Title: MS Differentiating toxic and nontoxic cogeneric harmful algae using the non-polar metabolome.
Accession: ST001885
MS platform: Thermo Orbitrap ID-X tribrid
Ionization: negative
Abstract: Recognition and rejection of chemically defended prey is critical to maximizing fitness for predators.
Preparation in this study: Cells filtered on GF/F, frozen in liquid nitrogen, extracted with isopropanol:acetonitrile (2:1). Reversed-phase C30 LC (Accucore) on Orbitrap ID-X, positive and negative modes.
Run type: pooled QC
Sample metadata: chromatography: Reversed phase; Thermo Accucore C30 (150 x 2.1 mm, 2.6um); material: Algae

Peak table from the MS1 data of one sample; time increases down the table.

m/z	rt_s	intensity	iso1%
701.500	220	3.0e5	54
595.530	220	2.9e5	45
345.104	220	2.0e5	-
705.371	220	1.9e5	-
425.400	220	1.5e5	-
591.535	220	1.5e5	45
791.452	220	9.4e4	-
910.536	220	9.2e4	-
867.530	221	5.7e5	45
744.514	221	3.0e5	-
919.558	221	2.4e5	81
722.468	221	2.4e5	-
786.530	221	2.1e5	46
933.567	221	2.0e5	52
647.453	221	1.7e5	37
566.523	221	1.6e5	-
662.500	221	1.6e5	-
997.519	221	1.5e5	81
663.593	221	1.4e5	40
433.263	221	1.3e5	-
806.542	221	1.3e5	57
709.501	221	1.1e5	53
728.519	221	9.7e4	-
721.635	221	9.0e4	-
663.557	221	8.5e4	-
693.604	221	1.9e5	48
469.030	221	1.6e5	-
159.975	221	1.5e5	-
707.619	221	1.3e5	-
523.474	221	1.3e5	-
1045.577	221	1.1e5	75
691.588	221	1.1e5	53
231.932	221	1.1e5	-
677.609	221	1.1e5	-
712.516	221	1.0e5	-
735.614	221	1.0e5	75
467.422	221	1.0e5	-
665.572	221	9.7e4	-
643.494	221	9.6e4	-
495.443	221	9.5e4	-
707.583	221	9.4e4	-
719.619	221	9.0e4	-
983.595	222	4.8e5	63
958.611	222	4.0e5	57
299.099	222	2.8e5	-
481.427	222	2.1e5	-
823.569	222	2.0e5	-
521.459	222	2.0e5	41
607.530	222	1.7e5	44
897.589	222	1.3e5	70
811.498	222	1.2e5	-
719.510	222	1.2e5	-
623.562	222	1.2e5	-
861.546	222	1.2e5	50
735.465	222	1.1e5	-
835.569	222	1.1e5	-
847.569	222	5.1e5	42
746.469	222	4.4e5	-
693.429	222	4.3e5	50
770.498	222	3.6e5	45
880.599	222	2.8e5	-
686.476	222	2.6e5	48
621.546	222	2.6e5	39
817.514	222	2.5e5	54
913.498	222	2.4e5	58
293.176	222	2.3e5	-
579.535	222	2.3e5	-
758.498	222	1.7e5	55
411.221	222	1.6e5	-
679.588	222	1.5e5	39
1361.919	222	1.5e5	125
647.598	222	1.5e5	-
455.422	222	1.4e5	32
579.499	222	1.4e5	-
720.448	222	1.3e5	64
664.516	222	1.3e5	-
621.521	222	1.3e5	-
1029.509	222	1.3e5	58
709.599	222	1.2e5	-
593.515	222	1.1e5	-
637.541	222	1.0e5	-
539.469	222	1.0e5	-
696.429	222	1.0e5	-
649.614	222	9.2e4	-
969.756	222	9.2e4	-
311.296	222	9.2e4	-
465.432	222	9.1e4	-
817.435	223	5.5e5	48
845.542	223	1.7e5	54
651.557	223	1.3e5	52
423.007	223	1.2e5	-
337.029	223	9.2e4	-
686.500	223	2.1e5	57
609.546	223	2.1e5	59
746.506	223	2.0e5	50
863.601	223	1.5e5	59
509.459	223	1.2e5	-
695.525	223	1.2e5	50
806.498	223	1.1e5	-
749.630	223	9.2e4	74
1239.652	224	3.3e5	61
605.551	224	1.2e5	-
815.453	224	1.2e5	-
824.572	224	1.1e5	-
1101.252	224	1.0e5	109
709.526	224	9.3e4	-
276.992	224	9.2e4	-
794.506	224	4.1e5	23
521.495	224	3.6e5	36
842.579	224	2.3e5	64
467.411	224	2.1e5	27
715.500	224	2.1e5	54
933.539	224	2.0e5	-
507.443	224	2.0e5	42
887.514	224	1.6e5	53
451.416	224	1.5e5	-
968.684	224	1.2e5	57
1161.636	224	9.8e4	64
789.516	225	2.6e5	38
816.519	225	2.4e5	53
291.008	225	1.3e5	-
1043.561	225	1.2e5	80
902.637	225	1.1e5	64
687.480	225	1.0e5	40
1009.611	225	8.9e4	68
809.498	225	8.5e4	-
688.516	225	1.8e5	-
693.471	225	1.6e5	-
815.532	225	1.1e5	51
677.572	225	9.6e4	-
437.023	225	9.2e4	-
635.453	226	2.9e5	47
748.498	226	2.6e5	50
1027.583	226	2.2e5	-
963.549	226	1.4e5	77
906.632	226	1.3e5	63
649.577	226	1.3e5	-
934.542	226	1.2e5	-
647.537	226	1.2e5	-
776.545	226	1.0e5	-
634.505	226	1.0e5	-
204.989	226	9.2e4	-
905.544	227	3.9e5	43
916.535	227	2.5e5	-
607.567	227	2.1e5	50
698.468	227	2.0e5	-
765.516	227	1.9e5	46
655.458	227	1.8e5	-
630.473	227	1.7e5	-
649.468	227	1.4e5	43
373.010	227	1.4e5	-
830.535	227	1.3e5	-
453.432	227	1.1e5	-
881.602	227	1.0e5	86
912.582	228	5.7e5	64
1759.193	228	1.3e5	113
1455.055	228	1.2e5	100
1897.246	228	9.5e4	129
836.564	229	1.5e5	54
784.557	230	1.3e5	45
802.561	230	9.2e4	-
834.567	231	4.4e5	67
720.490	232	5.4e5	25
879.595	232	5.3e5	-
784.574	232	1.9e5	62
1519.088	232	1.6e5	82
851.624	232	9.6e4	-
1607.172	232	3.8e5	102
846.529	232	2.4e5	44
1544.161	232	1.8e5	98
837.652	232	9.9e4	-
716.487	232	9.8e4	-
849.609	232	9.0e4	-
899.605	234	8.6e4	-
688.516	234	2.9e5	42
1543.084	234	2.0e5	86
1365.949	234	1.6e5	93
621.546	234	1.0e5	-
165.041	234	1.0e5	-
972.627	235	4.3e5	51
585.328	235	3.5e5	26
748.484	235	3.3e5	-
772.558	235	3.2e5	69
635.562	235	2.2e5	-
481.427	235	1.5e5	46
551.506	235	1.4e5	-
700.477	235	1.4e5	-
649.468	235	1.1e5	40
819.451	235	1.1e5	-
875.562	235	1.0e5	-
631.334	235	9.7e4	-
550.449	235	3.4e5	36
1043.561	235	2.6e5	89
623.562	235	2.3e5	55
586.484	235	1.8e5	47
811.475	235	1.6e5	50
736.493	235	1.1e5	45
697.501	236	3.6e5	33
1013.514	236	3.0e5	77
671.510	236	2.5e5	39
669.450	236	2.4e5	-
1615.128	236	1.3e5	145
622.460	236	1.0e5	-
1560.026	237	2.3e5	110
862.626	237	1.2e5	47
1433.001	237	1.7e5	95
871.558	237	1.3e5	60
915.457	237	1.1e5	-
1632.071	238	5.4e5	110
851.509	238	1.5e5	60
850.560	238	1.3e5	56
1123.664	238	1.3e5	74
674.476	238	1.2e5	-
929.525	238	1.2e5	62
977.601	238	1.1e5	86
1780.145	238	1.1e5	84
996.657	238	2.5e5	82
772.514	238	1.6e5	61
969.511	238	1.2e5	-
1459.017	238	8.7e4	-
1040.902	239	2.0e5	61
231.932	239	2.0e5	-
1567.092	239	1.7e5	82
597.452	239	1.3e5	-
745.541	239	1.3e5	-
670.453	239	1.2e5	-
951.506	239	1.1e5	-
1655.057	239	8.8e4	-
368.998	239	8.6e4	-
1239.972	239	2.6e5	85
876.576	239	1.6e5	64
771.518	239	1.4e5	43
651.484	239	1.2e5	-
676.487	239	1.1e5	-
786.529	239	1.1e5	-
605.551	239	9.4e4	-
459.409	240	5.7e5	40
981.487	240	4.4e5	77
712.492	240	2.4e5	37
383.353	240	1.4e5	-
1066.917	240	1.3e5	78
790.561	240	1.2e5	-
583.414	240	4.4e5	29
909.580	240	3.9e5	69
501.396	240	3.9e5	39
715.500	240	2.3e5	52
835.569	240	2.1e5	-
726.484	240	1.9e5	-
486.428	240	1.8e5	-
537.426	240	1.7e5	-
1054.917	240	1.5e5	91
911.482	240	1.5e5	89
883.848	240	1.3e5	51
159.975	240	1.3e5	-
623.536	240	1.1e5	-
864.546	240	1.1e5	57
700.492	240	1.1e5	60
784.574	240	1.1e5	65
717.495	241	3.4e5	51
725.481	241	2.5e5	-
1173.713	241	2.1e5	78
850.569	241	8.9e4	-
648.453	242	2.0e5	-
1093.241	242	2.0e5	89
699.465	242	1.9e5	62
949.570	242	1.8e5	50
850.536	242	1.6e5	41
655.515	242	1.4e5	-
914.598	242	1.1e5	-
719.466	242	9.7e4	-
320.998	242	8.9e4	-
417.017	242	8.8e4	-
387.097	242	4.7e5	26
314.078	242	2.8e5	-
889.578	242	2.6e5	43
1080.933	242	2.5e5	90
240.060	242	1.5e5	-
668.493	242	1.5e5	-
166.040	242	1.3e5	-
836.573	242	1.1e5	-
705.542	242	1.1e5	-
970.527	242	1.0e5	-
971.554	242	1.0e5	66
1621.189	242	8.7e4	80
297.047	242	8.7e4	-
223.029	243	3.6e5	-
1017.223	243	2.0e5	63
1015.225	243	1.6e5	92
1139.231	243	1.4e5	68
969.524	243	9.7e4	-
1043.244	243	9.3e4	-
1003.583	243	9.2e4	-
816.577	243	2.8e5	-
876.551	244	1.9e5	53
1616.112	244	2.1e5	93
1684.112	244	1.4e5	87
1030.522	244	8.6e4	84
798.573	245	3.0e5	50
1451.016	245	1.2e5	61
268.986	245	9.1e4	-
882.559	245	8.8e4	-
583.038	245	8.6e4	-
1593.111	245	2.5e5	104
797.516	245	2.4e5	-
521.459	245	1.6e5	-
619.567	246	4.0e5	42
653.511	246	2.0e5	54
1610.017	246	1.2e5	115
664.597	246	1.0e5	-
465.432	246	1.0e5	-
1156.933	246	9.9e4	-
902.567	247	2.3e5	51
675.484	247	1.8e5	49
1015.530	247	1.8e5	63
173.435	247	1.4e5	-
745.526	247	1.4e5	-
929.489	247	1.2e5	-
633.582	247	1.2e5	-
1531.088	247	1.1e5	-
199.805	247	4.4e5	-
495.454	247	3.8e5	28
299.099	247	3.1e5	-
637.577	247	2.8e5	-
586.484	247	2.6e5	47
1417.981	247	2.5e5	121
651.593	247	1.9e5	43
621.582	247	1.9e5	64
873.537	247	1.8e5	62
649.577	247	1.8e5	57
201.802	247	9.9e4	-
661.468	247	9.7e4	-
535.511	247	9.7e4	-
714.531	248	3.1e5	47
971.503	248	2.8e5	76
607.567	248	2.8e5	-
767.532	248	1.5e5	47
721.460	248	1.5e5	45
516.428	248	1.4e5	-
991.581	248	1.1e5	71
1446.979	248	9.5e4	-
250.995	248	9.1e4	-
995.632	248	9.0e4	-
551.542	248	8.9e4	-
153.868	248	8.8e4	-
751.496	248	1.9e5	63
1041.545	248	1.6e5	66
170.833	248	1.4e5	-
565.519	248	1.2e5	36
1034.525	249	4.7e5	67
1571.054	249	3.0e5	77
663.593	249	2.0e5	-
622.460	249	1.4e5	-
679.588	249	9.3e4	58
759.518	249	2.9e5	41
889.549	249	2.4e5	67
845.467	249	1.9e5	50
776.532	249	1.7e5	-
812.509	249	1.3e5	74
702.531	249	1.1e5	-
890.525	250	4.0e5	53
1600.079	250	1.8e5	64
887.518	250	1.5e5	65
762.508	250	1.5e5	76
999.534	250	1.2e5	-
1597.071	250	1.1e5	87
845.545	250	2.5e5	50
825.546	250	2.2e5	-
858.610	250	1.9e5	72
936.515	250	1.4e5	52
700.477	250	9.7e4	-
435.007	250	8.8e4	-
701.488	251	1.9e5	-
1175.271	251	9.2e4	106
779.504	252	4.5e5	39
825.494	252	1.7e5	52
838.569	253	2.9e5	55
870.593	253	1.5e5	60
861.560	253	1.2e5	-
847.558	253	2.9e5	49
870.610	253	2.2e5	59
961.611	253	1.7e5	54
662.476	253	1.2e5	39
800.545	253	1.2e5	-
758.519	253	1.1e5	-
764.568	253	1.1e5	44
743.532	253	9.1e4	-
610.460	254	2.9e5	35
878.561	254	2.7e5	50
734.467	254	1.9e5	44
194.989	254	9.7e4	-
724.573	254	2.6e5	42
727.515	254	2.1e5	54
700.484	254	1.4e5	-
638.581	254	1.1e5	-
779.604	254	9.5e4	-
908.611	254	9.4e4	81
574.484	255	4.6e5	41
527.412	255	2.9e5	47
495.443	255	2.9e5	38
674.468	255	2.6e5	-
